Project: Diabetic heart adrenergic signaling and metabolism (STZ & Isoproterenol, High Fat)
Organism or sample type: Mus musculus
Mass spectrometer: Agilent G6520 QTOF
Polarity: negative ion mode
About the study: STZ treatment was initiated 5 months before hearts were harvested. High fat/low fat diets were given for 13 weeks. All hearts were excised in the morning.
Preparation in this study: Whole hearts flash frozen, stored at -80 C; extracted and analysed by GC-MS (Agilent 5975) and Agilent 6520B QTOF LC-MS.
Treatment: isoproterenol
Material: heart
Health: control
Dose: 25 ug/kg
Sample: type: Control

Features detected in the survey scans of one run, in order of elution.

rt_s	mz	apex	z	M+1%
1073	307.061	8.4e2	-	-
1075	203.055	8.7e2	-	-
1075	256.222	8.3e2	-	-
1076	501.243	7.9e2	-	-
1077	515.264	8.1e2	-	-
1079	366.868	9.0e2	-	-
1080	272.869	8.3e2	-	-
1081	217.071	1.5e3	-	-
1085	461.252	1.9e3	-	-
1086	239.021	1.1e3	-	-
1086	274.867	8.5e2	-	-
1086	488.259	8.0e2	-	-
1087	229.069	2.0e3	-	-
1088	217.076	8.3e2	-	-
1089	463.250	1.0e3	-	-
1089	268.887	1.0e3	-	-
1089	581.341	9.1e2	-	-
1092	210.918	2.5e3	-	-
1093	252.040	2.7e3	-	-
1093	116.946	1.3e3	-	-
1094	288.894	3.9e3	-	-
1094	447.041	1.2e3	-	-
1094	426.060	1.2e3	-	-
1094	274.037	1.0e3	-	-
1095	174.946	1.2e3	-	-
1096	253.036	3.2e3	-	-
1096	229.069	1.8e3	-	-
1096	603.936	1.3e3	-	-
1098	214.902	1.8e3	-	-
1099	196.892	1.8e3	-	-
1099	282.237	9.1e2	-	-
1100	310.886	1.9e3	1	33
1100	268.886	1.1e3	-	-
1101	287.896	1.7e3	-	-
1101	320.060	1.4e3	-	-
1101	194.899	1.4e3	-	-
1101	155.937	8.0e2	-	-
1102	292.876	2.8e3	-	-
1102	156.934	1.2e3	-	-
1103	233.911	3.7e3	-	-
1103	234.909	3.2e3	1	16
1103	194.896	1.8e3	-	-
1103	116.949	1.3e3	-	-
1103	231.085	1.2e3	-	-
1104	245.100	1.4e3	-	-
1104	280.224	8.4e2	-	-
1105	319.064	2.8e3	-	-
1105	307.064	9.6e2	-	-
1105	329.013	8.5e2	-	-
1105	177.025	8.3e2	-	-
1105	391.134	8.1e2	-	-
1107	293.875	7.9e2	-	-
1108	364.871	1.5e3	1	35
1110	136.927	2.1e3	-	-
1112	408.263	9.7e2	-	-
1112	294.875	8.0e2	-	-
1113	377.119	1.5e3	-	-
1113	345.088	1.2e3	-	-
1113	366.870	9.1e2	-	-
1114	309.085	3.0e3	1	20
1114	173.947	1.3e3	-	-
1114	174.944	1.2e3	-	-
1114	390.236	8.2e2	-	-
1115	194.900	1.2e3	-	-
1115	489.260	1.1e3	-	-
1115	289.894	8.2e2	-	-
1117	312.890	8.4e2	-	-
1118	231.053	2.3e3	-	-
1118	122.959	1.5e3	-	-
1118	233.064	9.4e2	-	-
1119	114.996	3.8e3	-	-
1119	71.008	3.7e3	-	-
1119	188.045	2.9e3	-	-
1119	189.045	1.3e3	-	-
1119	133.004	1.1e3	-	-
1119	205.058	1.0e3	-	-
1120	262.990	8.3e2	-	-
1121	59.009	1.5e3	-	-
1121	219.063	7.9e2	-	-
1122	218.055	3.8e3	-	-
1122	258.907	2.5e3	-	-
1122	322.031	8.9e2	-	-
1123	203.048	3.4e3	-	-
1123	131.044	1.0e3	-	-
1124	407.261	2.9e3	-	-
1124	156.020	1.4e3	-	-
1125	463.246	1.1e3	-	-
1125	189.049	1.1e3	-	-
1126	114.011	1.6e3	-	-
1126	112.037	1.3e3	-	-
1127	88.034	1.9e3	-	-
1128	629.103	2.7e3	1	30
1128	489.257	1.2e3	-	-
1128	280.221	1.1e3	-	-
1128	233.061	8.7e2	-	-
1129	644.003	2.2e3	-	-
1129	116.951	1.1e3	-	-
1129	434.275	8.0e2	-	-
1130	126.048	1.6e3	-	-
1130	161.035	1.6e3	-	-
1131	145.043	1.8e3	-	-
1132	82.060	3.8e3	-	-
1132	328.965	2.7e3	-	-
1132	250.990	2.4e3	-	-
1132	103.033	2.3e3	-	-
1132	177.030	1.1e3	-	-
1132	413.096	1.1e3	-	-
1132	226.002	9.0e2	-	-
1135	536.046	1.4e3	-	-
1135	564.039	1.0e3	-	-
1136	187.086	3.4e3	1	11
1136	300.034	2.0e3	-	-
1136	392.924	1.4e3	-	-
1136	282.237	7.9e2	-	-
1137	138.983	1.5e3	-	-
1137	288.026	1.2e3	-	-
1138	572.058	1.2e3	1	38
1138	73.023	8.5e2	-	-
1139	136.975	1.5e3	-	-
1139	170.959	1.2e3	-	-
1139	72.987	9.6e2	-	-
1140	349.005	3.5e3	-	-
1140	154.984	3.3e3	-	-
1140	278.025	2.5e3	-	-
1140	157.001	1.7e3	-	-
1140	386.951	1.6e3	-	-
1140	74.019	1.2e3	-	-
1140	392.927	1.2e3	-	-
1140	72.988	8.7e2	-	-
1141	159.001	3.1e3	-	-
1141	174.961	1.4e3	-	-
1141	348.008	8.9e2	-	-
1142	235.978	3.2e3	-	-
1142	278.022	2.2e3	-	-
1142	256.220	8.4e2	-	-
1144	313.953	2.0e3	-	-
1144	275.205	1.1e3	-	-
1144	316.949	1.0e3	-	-
1145	238.975	1.1e3	-	-
1147	240.990	1.5e3	-	-
1149	447.254	8.5e2	-	-
1150	461.250	1.6e3	-	-
1150	395.070	1.6e3	-	-
1151	598.011	2.2e3	1	30
1152	292.876	1.4e3	-	-
1152	463.249	9.3e2	-	-
1153	208.923	2.8e3	-	-
1153	261.025	2.2e3	-	-
1153	288.896	2.0e3	-	-
1153	568.048	1.1e3	-	-
1153	364.874	8.6e2	-	-
1153	346.038	8.3e2	-	-
1154	338.050	1.9e3	-	-
1154	233.912	1.8e3	-	-
1154	234.909	1.7e3	-	-
1154	273.024	1.2e3	-	-
1154	434.278	9.9e2	-	-
1154	354.044	8.1e2	-	-
1155	481.085	1.0e3	-	-
1155	146.035	8.1e2	-	-
1155	305.030	7.9e2	-	-
1156	231.013	3.2e3	-	-
1156	194.898	2.0e3	-	-
1156	312.892	8.4e2	-	-
1157	462.924	2.4e3	-	-
1157	444.915	1.4e3	-	-
1157	392.931	1.4e3	-	-
1157	307.058	9.4e2	-	-
1157	247.041	8.4e2	-	-
1158	243.015	3.4e3	-	-
1158	78.953	3.4e3	-	-
1158	618.058	1.1e3	1	47
1158	247.038	1.0e3	-	-
1159	300.034	3.4e3	1	15
1159	422.990	1.8e3	-	-
1159	348.927	9.1e2	-	-
1159	156.932	8.9e2	-	-
1159	168.973	8.1e2	-	-
1160	351.040	2.7e3	-	-
1160	290.930	1.5e3	-	-
1160	587.083	1.0e3	-	-
1161	404.920	2.2e3	1	30
1161	364.986	1.8e3	-	-
1161	230.946	1.3e3	-	-
1161	312.897	8.8e2	-	-
1162	198.985	1.3e3	-	-
1162	392.059	1.1e3	-	-
1162	322.988	8.3e2	-	-
1163	437.043	1.5e3	-	-
1163	431.015	1.1e3	-	-
1164	807.092	1.7e3	1	31
1164	321.033	1.3e3	-	-
1165	172.997	4.2e3	-	-
1165	391.552	1.8e3	-	-
1165	822.075	1.6e3	1	39
1165	292.875	1.5e3	1	25
1165	135.025	9.6e2	-	-
1165	495.042	8.9e2	-	-
1166	435.046	2.0e3	-	-
1166	264.024	1.2e3	-	-
1167	359.072	2.2e3	-	-
1167	111.001	1.7e3	-	-
1167	129.012	1.1e3	-	-
1167	554.090	9.0e2	-	-
1167	156.935	8.9e2	-	-
1167	280.222	8.5e2	-	-
1168	286.952	2.8e3	-	-
1168	481.020	1.7e3	-	-
1168	489.020	1.5e3	-	-
1168	231.001	1.1e3	-	-
1168	295.081	1.0e3	-	-
1168	316.964	8.7e2	-	-
1169	231.005	1.4e3	-	-
1170	134.038	2.5e3	-	-
1170	174.945	1.2e3	-	-
1170	302.925	8.1e2	-	-
1171	206.056	2.0e3	-	-
1171	265.094	1.3e3	-	-
1172	564.027	1.3e3	1	40
1172	272.870	1.1e3	-	-
1172	295.078	7.9e2	-	-
1173	266.926	3.8e3	-	-
1174	134.904	2.0e3	-	-
1174	174.933	1.3e3	-	-
1174	188.950	1.1e3	-	-
1174	455.043	1.0e3	-	-
1175	664.092	1.2e3	-	-
1175	312.890	9.7e2	-	-
1175	275.205	8.8e2	-	-
1175	216.898	8.7e2	-	-
1176	262.993	1.5e3	-	-
1176	1017.929	8.7e2	-	-
1177	731.063	2.1e3	-	-
1177	420.977	1.9e3	-	-
1177	747.035	8.3e2	-	-
1178	513.022	2.2e3	-	-
1178	344.995	1.6e3	-	-
1178	262.989	1.6e3	-	-
1179	478.962	3.0e3	1	29
1179	400.988	2.1e3	-	-
1179	382.972	1.1e3	-	-
1179	280.005	9.9e2	-	-
1180	272.075	3.5e3	1	16
1180	386.016	2.1e3	-	-
1180	236.010	2.1e3	-	-
1180	935.148	1.2e3	1	36
1180	143.037	9.1e2	-	-
1180	338.031	8.9e2	-	-
1180	360.965	8.3e2	-	-
1181	655.082	3.3e3	1	32
1181	504.052	1.3e3	-	-
1181	354.026	9.7e2	-	-
1181	693.034	8.9e2	-	-
1182	671.053	2.8e3	1	33
1182	270.926	1.4e3	-	-
1183	198.942	3.2e3	1	14
1183	171.055	3.1e3	-	-
1183	230.009	2.6e3	-	-
1183	287.937	2.1e3	-	-
1183	336.882	1.8e3	-	-
1184	366.909	2.9e3	1	21
1184	247.035	1.5e3	-	-
1184	127.067	1.2e3	-	-
1184	348.900	1.0e3	-	-
1186	234.909	2.3e3	-	-
1186	455.074	2.2e3	-	-
1186	461.251	1.6e3	-	-
1186	247.033	1.6e3	-	-
1186	310.885	1.1e3	-	-
1187	292.877	2.7e3	1	28
1187	455.077	2.4e3	-	-
1187	196.893	1.1e3	-	-
1187	257.909	1.0e3	-	-
1187	174.943	9.9e2	-	-
1187	938.965	9.6e2	-	-
1187	116.951	9.4e2	-	-
1188	364.872	1.4e3	-	-
1188	138.932	9.6e2	-	-
1188	265.064	8.1e2	-	-
1189	258.907	3.0e3	-	-
1189	233.911	2.8e3	-	-
1189	210.919	1.8e3	-	-
1189	214.902	1.3e3	-	-
1189	196.891	1.2e3	-	-
1189	463.252	8.0e2	-	-
1191	643.089	9.9e2	-	-
1193	489.253	8.4e2	-	-
1194	230.984	4.2e3	-	-
1195	138.970	1.3e3	-	-
1195	251.113	1.1e3	-	-
1196	450.011	3.8e3	-	-
1196	244.999	2.8e3	-	-
1196	423.010	1.7e3	-	-
1196	384.994	1.4e3	-	-
1196	386.003	1.1e3	-	-
1196	517.006	1.0e3	-	-
1196	540.093	8.8e2	-	-
1196	439.031	8.8e2	-	-
1196	135.038	8.4e2	-	-
1197	150.968	1.8e3	-	-
1197	737.052	1.7e3	-	-
1197	421.964	1.5e3	-	-
1197	435.046	1.5e3	1	24
1197	441.952	9.7e2	-	-
1198	428.026	3.0e3	-	-
1198	639.928	1.3e3	-	-
1198	513.021	1.3e3	-	-
1198	349.046	1.3e3	-	-
1198	359.071	1.3e3	-	-
1198	527.983	1.2e3	1	39
1198	483.974	1.1e3	1	25
1198	709.112	1.0e3	-	-
1198	336.879	1.0e3	-	-
1199	561.953	4.0e3	-	-
1199	390.002	1.6e3	-	-
1199	431.998	1.2e3	-	-
1199	730.090	1.2e3	-	-
1199	449.012	1.2e3	-	-
1199	773.030	8.7e2	-	-
1200	1040.139	1.5e3	1	40
1200	192.979	1.4e3	-	-
1200	657.938	1.3e3	-	-
1200	775.022	1.0e3	-	-
1200	1084.107	9.7e2	-	-
1200	1100.077	8.9e2	-	-
1200	383.037	7.9e2	-	-
1201	419.968	3.4e3	-	-
1201	753.046	2.8e3	1	37
1201	426.004	2.4e3	-	-
1201	1062.123	2.3e3	1	48
1201	150.970	1.8e3	-	-
1201	653.112	1.7e3	-	-
1201	717.056	1.6e3	-	-
1201	1078.100	1.1e3	-	-
1202	562.951	1.7e3	-	-
1202	509.974	1.5e3	-	-
1202	701.075	1.4e3	-	-
1202	372.035	1.1e3	-	-
1203	360.057	2.7e3	-	-
1203	704.124	2.4e3	1	35
1203	707.109	9.3e2	-	-
1204	576.051	2.4e3	1	20
1204	686.113	8.2e2	-	-
1204	835.028	7.9e2	-	-
1205	604.043	2.2e3	1	29
1205	588.050	1.7e3	-	-
1205	813.044	1.6e3	-	-
1205	487.972	1.4e3	-	-
1205	545.931	1.1e3	-	-
1206	485.967	1.9e3	-	-
1206	459.029	1.6e3	-	-
1206	585.947	1.4e3	-	-
1206	529.974	1.0e3	-	-
1207	459.979	3.5e3	-	-
1207	312.876	2.3e3	-	-
1207	565.941	1.3e3	-	-
1207	601.923	8.8e2	-	-
1207	282.236	7.9e2	-	-
1209	114.925	2.5e3	-	-
1209	134.913	8.2e2	-	-
1210	118.943	2.5e3	-	-
1210	121.021	2.0e3	-	-
1210	256.224	1.1e3	-	-
1211	254.964	2.8e3	-	-
1211	1033.903	2.7e3	1	26
1211	260.896	1.2e3	-	-
1211	412.854	8.1e2	-	-
1211	531.251	7.9e2	-	-
1212	165.009	1.0e3	-	-
1213	78.953	4.2e3	-	-
1213	200.934	1.1e3	-	-
1214	134.885	8.7e2	-	-
1215	376.820	9.7e2	-	-
1215	256.890	8.8e2	-	-
1216	96.962	3.1e3	-	-
1216	330.867	2.4e3	-	-
1216	214.877	1.8e3	-	-
1216	360.857	1.2e3	-	-
1216	476.799	1.2e3	-	-
1216	280.895	1.1e3	-	-
1217	336.870	3.2e3	-	-
1218	1017.932	2.5e3	-	-
1218	452.792	1.0e3	-	-
1218	255.899	8.6e2	-	-
1218	220.885	8.1e2	-	-
1219	394.828	2.6e3	-	-
1219	352.841	1.9e3	-	-
1219	214.879	1.8e3	-	-
1219	316.863	1.6e3	-	-
1219	828.958	1.2e3	-	-
1219	414.826	1.2e3	-	-
1219	297.854	1.0e3	-	-
1220	603.939	9.2e2	-	-
1220	428.829	8.3e2	-	-
1220	398.833	8.0e2	-	-
1220	436.800	2.2e3	-	-
1220	158.919	1.8e3	-	-
1220	175.935	8.4e2	-	-
1220	496.771	8.1e2	-	-
1221	376.825	1.5e3	-	-
